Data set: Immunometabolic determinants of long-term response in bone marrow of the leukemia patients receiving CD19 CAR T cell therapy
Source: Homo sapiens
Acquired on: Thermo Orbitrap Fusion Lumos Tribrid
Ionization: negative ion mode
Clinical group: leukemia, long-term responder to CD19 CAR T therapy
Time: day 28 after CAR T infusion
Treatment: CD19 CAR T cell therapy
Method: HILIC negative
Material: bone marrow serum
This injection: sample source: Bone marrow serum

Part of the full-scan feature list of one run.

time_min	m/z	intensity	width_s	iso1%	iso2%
7.24	403.0004	1.0e5	5	-	-
7.24	345.0157	8.1e4	6	-	-
7.24	244.1462	6.9e4	4	-	-
7.25	271.2331	1.0e6	2	-	-
7.25	263.1828	3.4e5	3	-	-
7.26	180.0666	9.5e5	3	-	-
7.26	205.1187	2.3e5	2	-	-
7.27	534.1377	9.2e5	2	19	-
7.27	262.0696	7.2e5	3	-	-
7.27	616.1414	4.3e5	2	-	-
7.27	202.0485	3.3e5	2	-	-
7.27	284.0518	3.0e5	3	-	-
7.27	362.0811	2.4e5	3	-	-
7.27	280.0777	2.4e5	3	-	-
7.27	444.0845	2.3e5	3	-	-
7.27	366.0547	2.2e5	2	-	-
7.27	448.0577	1.2e5	2	-	-
7.28	156.0527	1.2e6	3	-	-
7.28	96.0203	9.9e5	2	-	-
7.28	403.0835	3.7e5	10	-	-
7.28	129.0420	1.7e5	2	-	-
7.29	116.9725	5.3e5	8	-	-
7.29	320.0589	2.5e5	3	-	-
7.29	82.0032	2.5e5	2	-	-
7.29	141.0361	2.4e5	2	-	-
7.29	402.0617	2.3e5	3	-	-
7.30	196.0591	9.1e5	3	-	-
7.30	114.0561	9.0e5	3	-	-
7.30	153.0170	3.9e5	10	-	-
7.30	238.0558	3.7e5	3	-	-
7.30	524.0712	3.3e5	2	-	-
7.30	442.0688	3.1e5	3	-	-
7.30	360.0653	2.9e5	2	-	-
7.30	278.0626	2.2e5	4	-	-
7.31	209.0042	5.4e5	6	-	-
7.31	141.2469	3.5e5	7	-	-
7.31	499.0401	2.5e5	6	-	-
7.31	401.0414	2.1e5	6	-	-
7.31	235.0200	1.2e5	10	-	-
7.32	335.0337	5.9e5	6	-	-
7.32	253.0306	4.8e5	7	-	-
7.32	76.2557	4.5e5	6	-	-
7.32	417.0371	4.1e5	6	-	-
7.32	362.9820	3.5e5	5	-	-
7.32	201.0380	3.3e5	9	-	-
7.32	619.0218	2.6e5	6	-	-
7.32	157.0120	2.2e5	8	-	-
7.32	118.9696	2.1e5	8	-	-
7.32	97.0288	1.6e5	5	-	-
7.33	455.0137	8.1e5	6	-	-
7.33	70.3378	5.2e5	5	-	-
7.33	96.7564	3.8e5	6	-	-
7.33	82.0033	3.6e5	5	-	-
7.33	79.4496	2.1e5	4	-	-
7.33	117.2573	1.9e5	6	-	-
7.33	483.0449	1.7e5	4	-	-
7.33	97.0264	1.1e5	5	-	-
7.34	537.0168	4.5e5	6	-	-
7.34	280.9786	3.6e5	6	-	-
7.34	117.2596	2.1e5	5	-	-
7.35	139.0264	1.0e6	2	-	-
7.35	264.0350	6.5e5	2	-	-
7.35	368.0202	6.4e5	2	-	-
7.35	76.2571	4.8e5	6	-	-
7.35	140.7869	3.7e5	7	-	-
7.35	96.7583	3.4e5	6	-	-
7.35	319.0385	2.9e5	5	-	-
7.35	142.8333	2.2e5	8	-	-
7.35	139.2350	2.2e5	7	-	-
7.36	469.0608	5.6e5	5	-	-
7.36	288.0137	5.4e5	2	-	-
7.36	155.0326	5.1e5	7	-	-
7.36	305.0555	5.1e5	6	-	-
7.36	472.0375	4.3e5	5	-	-
7.36	70.3390	2.1e5	6	-	-
7.37	370.0167	9.3e5	2	-	-
7.37	452.0202	6.7e5	2	-	-
7.37	79.9574	4.5e5	2	-	-
7.37	534.0230	4.2e5	2	-	-
7.37	120.0383	1.8e5	15	-	-
7.37	292.0110	1.1e5	3	-	-
7.38	238.0932	1.2e6	4	8	-
7.38	261.0591	6.5e5	10	-	-
7.38	178.2957	5.1e5	3	-	-
7.38	221.0666	1.8e5	8	-	-
7.39	170.0072	1.6e5	4	-	-
7.39	88.0041	7.7e4	3	-	-
7.39	116.0717	4.9e5	3	-	-
7.39	178.2987	2.2e5	3	-	-
7.39	304.1854	1.7e5	6	-	-
7.39	99.0065	1.4e5	13	-	-
7.39	198.0384	9.1e4	2	-	-
7.39	97.0295	7.5e4	5	-	-
7.40	293.0491	3.6e5	10	-	-
7.40	116.0353	1.0e5	3	-	-
7.41	276.9917	1.7e5	5	-	-
7.41	358.9950	1.4e5	5	-	-
7.42	141.0105	1.1e6	4	-	-
7.42	146.0457	1.2e5	3	-	-
7.42	223.0823	1.0e5	115	-	-
7.42	123.1155	7.4e4	12	-	-
7.43	141.2484	6.7e4	4	-	-
7.43	357.1093	6.7e4	3	-	-
7.44	101.0244	1.1e6	9	-	-
7.44	456.0478	2.9e5	2	-	-
7.44	292.0415	2.7e5	3	-	-
7.44	374.0448	2.5e5	4	-	-
7.44	538.0512	1.1e5	2	-	-
7.44	375.1792	6.7e4	5	-	-
7.45	116.0717	4.5e5	18	-	-
7.45	308.0987	4.3e5	4	10	-
7.45	131.0350	2.9e5	3	-	-
7.45	235.1214	1.2e5	5	-	-
7.46	471.0381	6.8e5	5	15	-
7.46	294.0512	1.0e5	3	-	-
7.46	154.0621	6.6e4	11	-	-
7.46	213.0129	6.5e4	2	-	-
7.47	143.0261	7.6e5	3	9	-
7.47	555.0511	1.9e5	3	21	-
7.47	637.0548	8.7e4	3	-	-
7.48	117.0194	1.1e6	2	-	-
7.48	391.0451	6.7e5	3	-	-
7.48	473.0481	3.8e5	3	17	-
7.48	475.0577	3.3e5	2	-	-
7.48	76.0483	1.7e5	2	-	-
7.48	202.0413	1.2e5	2	-	-
7.48	221.0044	1.1e5	3	-	-
7.49	260.0234	2.1e5	3	-	-
7.49	180.0332	1.2e5	3	-	-
7.49	282.0053	1.1e5	2	-	-
7.50	196.0614	1.8e5	12	-	-
7.50	177.0405	1.7e5	16	-	-
7.50	253.0929	8.1e4	4	-	-
7.51	305.0322	1.1e5	6	-	-
7.51	352.2130	1.0e5	7	24	-
7.52	141.0131	6.0e5	6	5	-
7.52	633.0367	5.5e5	5	20	-
7.52	305.0391	1.5e5	5	-	-
7.52	99.0063	1.3e5	6	-	-
7.52	201.0380	8.8e4	3	-	-
7.52	101.0020	8.5e4	19	-	-
7.53	276.9917	2.0e5	6	-	-
7.53	715.0399	1.7e5	5	23	-
7.53	362.9820	9.7e4	5	-	-
7.53	440.9982	9.6e4	5	-	-
7.54	131.0350	1.8e5	2	-	-
7.54	358.9950	1.4e5	5	-	-
7.54	85.0295	1.2e5	10	-	-
7.54	455.0139	7.2e4	5	-	-
7.55	87.0087	5.2e5	23	-	-
7.55	143.9912	2.2e5	5	-	-
7.55	235.1214	1.4e5	6	-	-
7.55	201.0200	1.3e5	6	-	-
7.55	117.0013	8.8e4	6	-	-
7.55	266.0621	8.1e4	3	-	-
7.56	194.9886	1.1e6	6	-	-
7.56	179.0382	6.3e5	6	-	-
7.56	102.0560	5.5e5	4	4	-
7.56	184.0591	4.1e5	4	-	-
7.56	430.0685	1.4e5	4	-	-
7.56	303.0339	1.2e5	9	-	-
7.56	348.0654	1.1e5	4	-	-
7.56	512.0719	9.4e4	4	-	-
7.57	94.9806	2.3e5	8	-	-
7.57	323.0445	2.1e5	5	-	-
7.57	222.0302	1.7e5	8	-	-
7.57	159.0298	6.8e4	19	-	-
7.57	96.0203	6.5e4	23	-	-
7.58	120.0381	1.6e5	2	-	-
7.59	309.0420	1.3e6	2	-	-
7.59	203.0475	1.2e6	2	7	-
7.59	265.0780	1.1e6	2	-	-
7.59	389.0354	8.8e5	4	15	-
7.59	287.0601	7.8e5	2	-	-
7.59	215.0327	5.0e5	22	7	30
7.59	471.0384	4.9e5	4	15	-
7.59	391.0452	4.5e5	2	-	-
7.59	102.0276	4.2e5	2	-	-
7.59	143.0261	4.0e5	2	-	-
7.59	473.0484	2.6e5	2	-	-
7.59	105.0193	1.6e5	5	-	-
7.59	555.0517	1.5e5	2	-	-
7.60	73.0294	7.7e5	37	-	-
7.60	221.0044	4.1e5	3	-	-
7.60	199.0224	1.2e5	2	-	-
7.60	99.0087	1.2e5	18	-	-
7.60	187.0724	1.0e5	4	-	-
7.60	242.0518	6.8e4	15	-	-
7.61	303.0076	2.5e5	3	10	-
7.61	385.0108	1.8e5	2	-	-
7.61	467.0140	1.0e5	2	-	-
7.62	127.0013	3.9e5	13	-	-
7.62	323.0445	2.7e5	6	17	-
7.62	280.9974	1.7e5	8	-	-
7.62	222.0302	1.6e5	8	-	-
7.62	219.0151	9.1e4	5	-	-
7.62	371.0449	8.5e4	11	-	-
7.63	551.0330	6.5e5	10	17	-
7.63	141.0233	6.3e5	12	-	-
7.63	141.0132	3.4e5	11	-	-
